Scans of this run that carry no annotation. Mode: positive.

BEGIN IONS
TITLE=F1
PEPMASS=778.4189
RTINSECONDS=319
778.417 100
776.436 16
581.310 9
549.285 6
205.080 5
582.326 4
775.450 3
550.280 3
452.260 3
131.073 3
END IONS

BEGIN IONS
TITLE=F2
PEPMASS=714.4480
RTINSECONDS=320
714.447 100
371.163 30
710.497 10
712.360 8
712.493 8
372.154 7
630.351 6
349.172 6
460.283 5
185.079 4
699.460 4
712.602 4
END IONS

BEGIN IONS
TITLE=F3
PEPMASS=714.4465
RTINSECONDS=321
714.446 100
371.161 14
712.446 8
185.074 7
694.451 6
156.103 5
712.495 5
135.116 5
313.270 4
711.510 4
372.166 4
344.258 3
END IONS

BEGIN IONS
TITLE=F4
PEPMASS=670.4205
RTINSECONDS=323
670.420 100
668.482 5
341.054 5
650.465 5
294.238 4
333.727 3
149.134 3
218.074 3
199.096 3
246.103 2
563.443 2
340.265 2
668.716 2
133.103 2
END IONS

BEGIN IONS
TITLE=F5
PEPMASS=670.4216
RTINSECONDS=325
670.420 100
668.481 41
650.474 21
276.230 17
294.240 14
115.085 11
633.464 11
651.492 9
339.262 8
163.148 7
END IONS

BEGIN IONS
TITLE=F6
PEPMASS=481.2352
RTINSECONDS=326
197.038 100
421.217 98
422.218 34
481.233 23
198.041 17
198.022 16
241.023 11
199.032 9
188.054 8
91.050 8
155.979 7
461.166 7
292.229 6
243.025 6
END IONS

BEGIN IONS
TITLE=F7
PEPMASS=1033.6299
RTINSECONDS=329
1033.632 100
274.178 16
246.185 6
371.171 5
275.182 5
588.383 4
587.389 4
END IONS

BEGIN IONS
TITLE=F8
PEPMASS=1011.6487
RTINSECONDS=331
274.180 100
587.380 38
326.205 23
100.112 21
1011.643 20
588.379 19
246.184 18
275.182 15
130.086 11
738.472 11
425.277 10
197.129 8
739.475 8
343.199 8
END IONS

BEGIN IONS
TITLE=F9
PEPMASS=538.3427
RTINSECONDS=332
538.343 100
199.094 7
171.062 6
155.070 4
245.230 4
287.150 4
218.079 3
287.233 3
170.118 3
303.140 3
135.115 3
215.085 2
127.034 2
175.149 2
END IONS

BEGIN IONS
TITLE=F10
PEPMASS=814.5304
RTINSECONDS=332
212.164 100
611.437 79
331.202 57
385.269 47
612.439 31
100.112 22
484.338 22
353.244 18
386.272 14
485.342 13
430.265 11
332.203 10
814.537 10
213.169 9
END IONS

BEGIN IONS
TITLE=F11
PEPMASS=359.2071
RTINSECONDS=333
352.700 100
165.092 83
185.135 81
228.127 79
121.064 76
227.131 71
299.196 69
169.102 68
119.085 66
215.143 47
END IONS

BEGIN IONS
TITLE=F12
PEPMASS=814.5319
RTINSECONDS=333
611.436 100
212.164 69
331.203 42
612.439 39
385.269 34
353.240 24
430.271 23
100.112 21
484.335 19
613.440 15
227.174 13
485.339 13
300.158 12
814.526 11
END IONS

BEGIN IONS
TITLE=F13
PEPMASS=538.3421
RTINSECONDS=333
538.343 100
379.282 9
287.155 7
425.214 7
156.072 7
269.225 6
199.094 6
171.063 5
172.065 5
303.142 5
465.245 4
227.119 4
183.097 4
477.150 4
END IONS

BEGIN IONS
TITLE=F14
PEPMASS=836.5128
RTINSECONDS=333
836.516 100
424.268 8
478.324 8
633.417 7
589.430 6
634.420 6
175.115 5
165.106 5
509.272 5
510.270 5
834.486 4
689.365 4
479.326 4
188.053 3
END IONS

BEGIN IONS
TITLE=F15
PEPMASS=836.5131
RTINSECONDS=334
836.514 100
633.420 20
589.435 11
407.254 7
171.075 6
478.330 5
190.125 4
425.287 4
549.348 4
408.261 4
453.253 4
213.167 4
END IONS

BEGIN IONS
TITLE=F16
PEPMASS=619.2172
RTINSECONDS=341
619.223 100
540.005 86
331.954 44
576.191 44
455.986 39
165.089 37
491.285 36
558.019 35
296.929 33
185.988 32
415.972 31
531.190 29
291.939 27
393.978 25
END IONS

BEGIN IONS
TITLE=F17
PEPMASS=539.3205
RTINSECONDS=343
537.341 100
539.323 25
END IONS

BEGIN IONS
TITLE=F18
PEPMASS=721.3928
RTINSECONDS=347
721.389 100
227.134 8
718.435 7
287.146 6
717.429 6
435.225 5
306.237 5
288.147 5
186.086 4
END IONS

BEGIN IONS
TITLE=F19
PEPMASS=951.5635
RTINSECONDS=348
515.318 100
459.233 42
399.214 33
516.321 23
400.216 14
460.235 7
517.245 6
517.321 6
339.199 5
END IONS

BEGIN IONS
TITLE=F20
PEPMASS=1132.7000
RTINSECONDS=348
1132.698 100
687.446 7
373.251 6
515.315 5
130.085 4
314.214 4
686.443 3
374.253 3
197.129 3
639.244 2
1130.709 2
442.281 2
END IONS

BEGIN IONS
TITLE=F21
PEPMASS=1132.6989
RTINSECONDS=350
1132.695 100
515.313 9
373.247 7
516.320 5
374.247 5
1110.692 4
639.244 3
739.469 3
688.460 3
313.270 3
738.462 3
END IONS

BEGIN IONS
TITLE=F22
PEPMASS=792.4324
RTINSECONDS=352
792.434 100
581.312 14
789.431 9
582.326 5
313.273 5
149.130 5
659.369 5
790.429 5
550.282 4
790.005 3
END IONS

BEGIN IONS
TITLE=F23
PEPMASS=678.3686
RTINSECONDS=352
678.367 100
437.317 22
199.095 21
313.278 18
459.238 15
243.120 15
171.064 14
155.066 13
200.100 11
259.124 11
END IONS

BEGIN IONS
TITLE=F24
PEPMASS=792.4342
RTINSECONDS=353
792.435 100
581.313 13
549.289 6
582.315 4
790.427 3
789.417 3
550.291 2
760.402 2
459.228 2
518.256 1
701.385 1
314.276 1
775.457 1
313.272 1
END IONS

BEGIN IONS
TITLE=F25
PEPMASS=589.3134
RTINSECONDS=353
589.315 100
155.068 12
313.273 7
243.119 6
127.036 5
569.342 5
259.117 5
216.095 5
188.059 5
199.091 4
587.366 4
215.089 3
142.061 3
END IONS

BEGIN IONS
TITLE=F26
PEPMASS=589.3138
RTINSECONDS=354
589.313 100
171.062 21
155.069 9
127.035 8
259.111 6
287.146 5
313.282 4
425.323 4
215.083 3
END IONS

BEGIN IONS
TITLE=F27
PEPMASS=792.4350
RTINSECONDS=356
792.435 100
581.311 7
582.314 4
549.286 4
313.272 1
550.286 1
532.336 1
325.096 1
551.291 1
492.218 1
583.313 1
518.318 1
459.229 1
396.172 1
END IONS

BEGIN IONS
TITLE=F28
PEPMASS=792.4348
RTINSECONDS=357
792.435 100
581.312 8
549.285 4
582.315 3
583.315 1
550.287 1
680.386 1
670.362 1
396.167 1
532.335 1
584.308 1
325.091 1
221.161 1
END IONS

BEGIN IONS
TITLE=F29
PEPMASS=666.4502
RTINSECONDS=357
666.452 100
424.263 19
407.235 17
201.069 11
132.011 7
276.232 7
207.174 7
648.439 7
227.049 6
408.240 5
109.100 5
442.276 5
281.222 5
189.163 5
END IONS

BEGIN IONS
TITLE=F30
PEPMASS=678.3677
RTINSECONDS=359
678.368 100
156.074 12
243.121 11
155.067 11
497.341 10
331.170 9
188.051 8
127.037 7
151.075 7
259.113 6
359.215 5
215.086 5
199.088 5
171.067 5
END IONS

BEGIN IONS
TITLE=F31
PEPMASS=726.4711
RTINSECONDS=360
726.471 100
407.235 19
424.262 15
276.231 14
201.068 11
648.438 11
227.047 8
630.429 8
631.433 6
450.240 6
408.239 6
649.442 5
207.173 5
425.256 5
END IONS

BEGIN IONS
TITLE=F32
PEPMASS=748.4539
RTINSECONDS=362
748.453 100
688.434 22
644.447 11
689.433 11
705.475 6
704.472 5
419.233 5
645.456 4
515.318 4
601.395 4
428.290 4
690.449 4
188.049 4
313.273 4
END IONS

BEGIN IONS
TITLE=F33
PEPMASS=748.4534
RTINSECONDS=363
748.453 100
688.429 18
689.436 10
704.458 9
644.440 9
690.425 6
419.230 6
705.474 6
506.266 4
645.450 4
115.083 3
706.464 3
247.182 3
746.373 3
END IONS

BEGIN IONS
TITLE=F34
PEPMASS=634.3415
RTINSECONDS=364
634.343 100
360.235 45
147.118 21
313.268 15
171.059 15
171.115 13
187.111 12
215.086 12
111.115 12
287.137 10
186.083 10
361.241 10
631.211 9
155.063 8
END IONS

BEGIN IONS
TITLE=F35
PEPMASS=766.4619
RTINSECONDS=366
738.424 100
496.263 48
154.122 43
186.149 28
205.077 27
464.236 19
188.054 16
739.424 13
706.395 11
292.189 11
521.291 9
356.174 8
547.260 8
520.298 8
END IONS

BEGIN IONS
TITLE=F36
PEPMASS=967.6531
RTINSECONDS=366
475.326 100
313.273 34
476.327 29
239.239 16
515.322 8
315.273 7
314.282 7
342.276 7
420.250 7
341.210 6
477.335 5
908.545 4
END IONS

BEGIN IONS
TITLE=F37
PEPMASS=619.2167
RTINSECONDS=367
619.221 100
475.991 59
413.978 52
540.004 51
374.693 37
560.209 36
274.930 34
311.937 33
290.929 30
605.196 30
546.202 29
351.959 28
313.273 28
500.180 28
END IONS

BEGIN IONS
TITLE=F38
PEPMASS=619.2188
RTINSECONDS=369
619.217 100
413.974 91
540.003 84
477.989 79
289.940 76
393.981 71
138.089 67
373.961 57
329.967 55
475.993 53
487.198 53
229.922 52
395.961 45
606.216 45
END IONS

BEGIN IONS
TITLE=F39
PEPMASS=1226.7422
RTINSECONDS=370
1226.741 100
858.573 15
857.581 11
385.271 9
645.417 7
386.272 6
859.587 6
646.429 4
1206.740 3
313.273 3
212.163 3
109.061 3
295.200 2
533.351 2
END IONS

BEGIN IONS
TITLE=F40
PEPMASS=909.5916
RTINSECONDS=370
909.592 100
849.564 11
850.565 11
515.315 8
789.549 8
313.273 6
790.557 5
END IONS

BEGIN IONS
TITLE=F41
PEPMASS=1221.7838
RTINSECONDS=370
385.269 100
857.573 79
858.582 49
295.199 42
533.336 36
212.167 36
532.337 32
386.276 31
645.424 28
744.490 27
360.231 24
859.574 22
353.242 22
515.326 16
END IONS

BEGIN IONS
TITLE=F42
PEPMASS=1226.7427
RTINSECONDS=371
1226.742 100
858.574 7
385.270 7
857.574 7
645.418 6
859.576 4
386.272 4
353.239 3
360.231 3
1205.768 3
646.426 3
872.510 2
296.207 2
532.332 2
END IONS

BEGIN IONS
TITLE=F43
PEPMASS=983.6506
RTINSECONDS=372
331.283 100
313.273 48
239.236 35
332.284 23
314.279 17
475.324 12
983.647 10
240.238 6
257.250 6
647.243 5
333.290 5
END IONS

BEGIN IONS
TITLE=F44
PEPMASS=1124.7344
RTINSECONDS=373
387.265 100
700.465 66
701.467 30
388.268 23
326.208 18
1124.733 15
130.086 14
100.113 13
738.477 13
197.128 11
310.211 11
456.286 6
569.369 6
702.474 6
END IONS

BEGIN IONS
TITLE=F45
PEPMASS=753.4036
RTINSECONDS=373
753.404 100
661.391 35
539.373 25
599.394 18
387.265 16
662.397 14
399.249 12
540.372 12
345.191 10
557.381 8
331.283 8
584.855 8
205.080 7
751.485 7
END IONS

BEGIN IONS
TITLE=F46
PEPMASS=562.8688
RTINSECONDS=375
387.265 100
130.086 41
314.207 35
388.267 26
100.112 25
173.128 12
326.207 10
425.275 9
232.169 9
197.128 7
169.133 6
201.122 6
315.210 5
260.164 4
END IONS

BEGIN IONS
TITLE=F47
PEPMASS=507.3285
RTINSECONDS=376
331.283 100
313.272 68
507.329 58
239.236 26
314.277 11
332.284 11
149.136 5
243.114 5
109.099 5
155.065 4
127.036 4
END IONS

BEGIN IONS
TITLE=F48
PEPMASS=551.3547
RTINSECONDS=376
551.354 100
549.250 10
331.286 10
332.286 9
525.250 7
239.242 7
199.091 5
435.237 5
465.249 5
549.341 5
512.818 5
466.200 5
548.399 5
507.240 5
END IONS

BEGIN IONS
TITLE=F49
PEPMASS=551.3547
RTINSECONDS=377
551.352 100
549.252 9
313.271 9
331.276 9
186.086 8
507.242 7
479.253 7
239.236 6
216.097 6
525.247 6
199.094 5
513.313 5
127.036 4
548.416 4
END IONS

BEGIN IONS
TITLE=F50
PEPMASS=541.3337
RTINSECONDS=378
541.334 100
183.171 3
371.227 3
121.100 3
254.118 3
475.299 3
185.045 3
524.325 2
133.083 2
359.291 2
360.298 2
END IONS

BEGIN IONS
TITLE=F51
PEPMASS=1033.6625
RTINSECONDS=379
541.334 100
515.319 33
542.337 26
516.320 16
265.252 8
357.296 7
543.340 6
358.307 6
517.320 4
END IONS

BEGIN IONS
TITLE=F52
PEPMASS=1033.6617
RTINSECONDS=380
541.332 100
515.316 40
542.336 38
516.320 20
543.341 8
331.286 8
313.271 7
265.248 7
357.299 5
358.305 5
515.384 4
637.392 4
339.289 4
END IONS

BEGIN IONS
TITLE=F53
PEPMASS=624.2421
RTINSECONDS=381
497.135 100
357.105 74
624.242 53
212.031 53
311.099 49
451.130 33
622.026 32
172.078 27
498.137 25
352.060 23
499.132 19
479.126 19
107.049 17
195.005 16
END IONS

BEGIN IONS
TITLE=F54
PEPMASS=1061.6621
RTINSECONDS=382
1061.662 100
302.210 17
541.333 10
542.335 8
274.214 6
770.441 5
226.141 4
303.215 4
673.422 3
616.417 3
1059.778 3
1031.656 3
738.473 2
END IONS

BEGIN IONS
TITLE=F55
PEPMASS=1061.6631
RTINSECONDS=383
1061.662 100
541.336 17
302.209 9
542.335 7
303.215 5
543.341 4
616.404 2
1041.697 2
541.427 2
1040.694 2
274.218 2
130.086 2
615.411 1
1044.636 1
END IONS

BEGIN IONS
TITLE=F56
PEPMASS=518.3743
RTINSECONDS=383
518.375 100
515.318 56
516.323 20
314.208 14
302.210 13
100.112 7
265.251 7
339.287 7
326.206 6
357.299 6
303.210 5
173.128 5
130.085 5
111.078 4
END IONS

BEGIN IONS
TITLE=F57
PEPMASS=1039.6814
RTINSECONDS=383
302.211 100
615.414 33
303.214 24
100.111 24
616.412 21
274.217 14
515.318 13
1039.680 13
738.477 13
326.207 12
542.338 10
516.321 7
327.211 6
169.133 6
END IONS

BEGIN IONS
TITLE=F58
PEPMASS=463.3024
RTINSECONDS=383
463.305 100
379.159 7
323.196 5
376.162 4
433.190 4
415.176 4
END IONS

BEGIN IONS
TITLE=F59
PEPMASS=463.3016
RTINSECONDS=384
463.301 100
323.196 11
283.174 7
385.169 5
397.182 5
415.178 4
END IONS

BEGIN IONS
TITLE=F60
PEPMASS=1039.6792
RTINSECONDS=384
302.210 100
303.213 23
615.412 22
274.215 21
130.088 20
197.126 17
100.111 17
1039.675 16
542.333 15
616.409 14
516.323 14
517.335 11
738.469 10
541.331 10
END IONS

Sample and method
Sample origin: Cyanobacteria
Instrument: maXis
Title: Cyanobacteria Plate 32 33 34
